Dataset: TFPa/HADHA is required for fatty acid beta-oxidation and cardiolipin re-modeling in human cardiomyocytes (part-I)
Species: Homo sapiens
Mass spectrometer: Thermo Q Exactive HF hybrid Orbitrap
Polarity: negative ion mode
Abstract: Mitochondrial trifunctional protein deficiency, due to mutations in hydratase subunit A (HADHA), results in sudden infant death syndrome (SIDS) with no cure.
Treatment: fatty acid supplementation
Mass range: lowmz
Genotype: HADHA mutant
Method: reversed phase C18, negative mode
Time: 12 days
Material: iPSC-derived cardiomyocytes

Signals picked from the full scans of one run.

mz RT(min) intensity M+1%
849.664 7.22 7.2e5 44
941.695 7.22 7.2e5 44
331.267 7.22 4.7e5 25
955.711 7.22 4.5e5 56
876.678 7.22 4.4e5 42
799.671 7.22 4.1e5 -
692.621 7.22 3.4e5 -
927.680 7.22 2.8e5 -
451.452 7.22 2.6e5 -
706.636 7.22 2.5e5 39
563.399 7.22 2.1e5 -
345.138 7.22 2.1e5 -
272.096 7.22 2.0e5 -
902.688 7.22 1.9e5 50
166.032 7.22 1.9e5 -
212.928 7.22 1.6e5 -
728.598 7.22 1.6e5 -
212.097 7.22 1.3e5 -
637.542 7.23 3.0e5 45
212.018 7.24 8.2e5 10
706.573 7.25 1.3e6 22
692.556 7.25 7.6e5 30
215.900 7.25 1.3e5 -
623.526 7.25 1.3e5 59
800.675 7.26 1.9e5 -
212.131 7.27 8.6e5 10
681.525 7.27 2.1e5 -
157.051 7.27 1.9e5 -
771.640 7.28 1.6e5 66
394.263 7.29 5.7e5 23
212.015 7.29 5.3e5 -
146.035 7.29 1.4e5 -
367.244 7.30 1.4e6 23
212.927 7.30 2.1e5 -
114.935 7.30 2.0e5 -
481.331 7.30 1.4e5 -
134.894 7.31 1.8e5 -
220.020 7.31 1.4e5 -
245.068 7.31 1.3e5 -
102.931 7.32 2.5e5 -
403.307 7.32 1.4e5 -
115.919 7.33 1.5e6 -
159.975 7.33 1.1e6 -
101.933 7.33 8.7e5 -
808.624 7.33 8.4e5 59
119.946 7.33 4.2e5 -
718.613 7.33 2.9e5 52
745.633 7.33 2.5e5 -
746.635 7.33 2.0e5 -
255.073 7.33 2.0e5 -
243.953 7.33 1.8e5 -
121.943 7.33 1.7e5 -
297.244 7.33 1.4e5 -
655.246 7.33 1.8e5 29
805.624 7.33 1.5e5 62
294.180 7.33 1.4e5 -
605.447 7.33 1.4e5 -
369.159 7.33 1.4e5 -
658.527 7.34 1.1e6 -
139.006 7.34 7.4e5 -
163.888 7.34 6.0e5 -
163.892 7.34 3.4e5 -
311.169 7.34 2.5e5 -
160.384 7.34 2.5e5 -
742.658 7.34 2.4e5 24
359.154 7.34 2.2e5 -
379.269 7.34 1.7e5 -
339.233 7.34 1.5e5 -
164.139 7.35 2.5e5 -
655.871 7.35 1.8e5 -
164.143 7.35 1.7e5 -
394.288 7.35 1.4e5 -
212.097 7.35 1.4e5 -
208.354 7.35 1.3e5 -
389.291 7.36 1.9e5 -
116.927 7.36 1.1e6 -
112.984 7.36 7.1e5 -
132.056 7.36 3.4e5 -
298.130 7.36 3.0e5 -
116.920 7.36 2.4e5 -
141.052 7.36 2.2e5 -
420.323 7.36 2.0e5 -
117.927 7.36 1.8e5 -
209.004 7.36 1.5e5 -
663.558 7.36 1.5e5 -
656.492 7.36 1.4e5 -
215.009 7.36 1.3e5 -
659.528 7.37 4.7e5 -
325.184 7.37 3.2e5 18
819.641 7.37 2.8e5 53
619.462 7.37 2.7e5 -
577.415 7.37 2.7e5 -
493.359 7.37 2.1e5 -
212.055 7.37 1.8e5 -
339.200 7.37 1.8e5 -
383.175 7.37 1.8e5 -
777.594 7.37 1.8e5 -
473.282 7.37 1.6e5 -
136.051 7.37 1.4e5 -
681.511 7.37 1.4e5 -
